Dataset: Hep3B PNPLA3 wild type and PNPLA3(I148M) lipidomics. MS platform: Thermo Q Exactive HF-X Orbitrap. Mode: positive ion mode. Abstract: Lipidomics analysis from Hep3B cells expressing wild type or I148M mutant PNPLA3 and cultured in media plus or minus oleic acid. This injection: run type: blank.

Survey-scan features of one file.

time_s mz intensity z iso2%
809 762.5564 1.4e5 - -
809 305.2685 1.1e5 - -
809 271.1690 9.7e4 - -
809 674.5330 8.1e4 - -
810 675.6225 1.1e5 - -
810 327.0781 9.2e4 - -
810 610.1842 8.7e4 - -
810 702.5018 8.1e4 - -
810 630.5056 7.7e4 - -
811 493.4732 1.6e5 - -
811 590.5716 1.3e5 - -
811 682.5983 1.0e5 - -
811 564.5363 7.6e4 - -
812 999.8914 1.4e5 - -
812 287.1467 1.1e5 - -
812 660.4882 8.8e4 - -
812 260.1856 8.7e4 - -
812 316.0016 8.2e4 - -
813 230.1386 1.1e5 - -
813 528.4109 8.1e4 - -
814 602.4744 9.8e4 - -
814 305.1570 8.8e4 - -
814 362.9262 7.7e4 - -
815 997.8915 1.5e5 - -
815 540.4106 9.5e4 - -
815 582.5740 8.5e4 - -
815 271.1902 1.1e5 - -
815 285.1692 1.0e5 - -
815 1009.9520 9.2e4 - -
815 1014.9172 9.0e4 - -
815 300.2531 7.7e4 - -
816 283.2631 9.9e4 - -
816 299.2579 9.5e4 - -
816 271.2267 9.0e4 - -
817 728.6730 1.4e5 - -
817 719.6115 1.0e5 - -
817 558.4214 9.4e4 - -
817 751.6329 9.4e4 - -
817 325.2722 9.3e4 - -
817 477.4783 9.1e4 - -
817 208.1332 8.7e4 - -
817 425.3657 8.7e4 - -
817 352.3206 8.6e4 - -
817 255.2317 8.2e4 - -
817 321.2401 7.7e4 - -
818 272.2583 8.8e4 - -
818 348.2016 8.0e4 - -
818 355.3203 7.6e4 - -
819 444.1861 1.0e5 - -
820 258.2063 1.1e5 - -
820 344.3158 8.1e4 - -
821 299.1101 1.3e5 - -
821 250.1783 7.7e4 - -
822 646.6323 9.8e4 - -
822 294.2275 8.7e4 - -
822 288.2168 8.4e4 - -
823 255.1953 1.2e5 - -
823 386.3268 8.0e4 - -
824 330.3001 1.0e5 - -
824 225.0546 8.1e4 - -
824 575.4913 1.0e5 - -
825 316.2481 1.1e5 - -
825 551.5509 9.9e4 - -
825 717.6700 8.5e4 - -
826 591.5660 9.6e4 - -
826 577.5663 8.8e4 - -
826 552.2438 8.6e4 - -
826 496.3854 8.5e4 - -
826 646.5006 8.0e4 - -
827 399.3082 1.4e5 - -
827 283.2825 1.1e5 - -
827 498.3998 1.1e5 - -
827 277.2161 1.0e5 - -
828 685.2040 1.0e5 - -
828 256.1542 8.1e4 - -
829 542.4261 1.4e5 - -
829 623.4999 1.0e5 - -
829 989.8828 1.0e5 - -
829 299.2213 8.6e4 - -
829 252.1805 8.3e4 - -
829 505.0435 8.1e4 - -
829 371.2276 7.9e4 - -
829 408.9221 7.7e4 - -
830 239.1277 1.2e5 - -
830 567.4920 8.7e4 - -
830 751.6342 8.1e4 - -
831 831.7739 1.0e5 - -
831 258.1699 9.8e4 - -
831 965.8643 9.5e4 - -
831 718.5307 9.4e4 - -
831 425.3659 9.3e4 - -
831 335.2196 9.2e4 - -
831 801.7266 8.7e4 - -
832 208.1331 8.2e4 - -
832 564.5359 7.7e4 - -
832 274.1645 7.6e4 - -
833 1033.8881 1.0e5 - -
833 1055.9438 1.2e5 - -
833 300.2532 8.4e4 - -
834 684.6610 1.1e5 - -
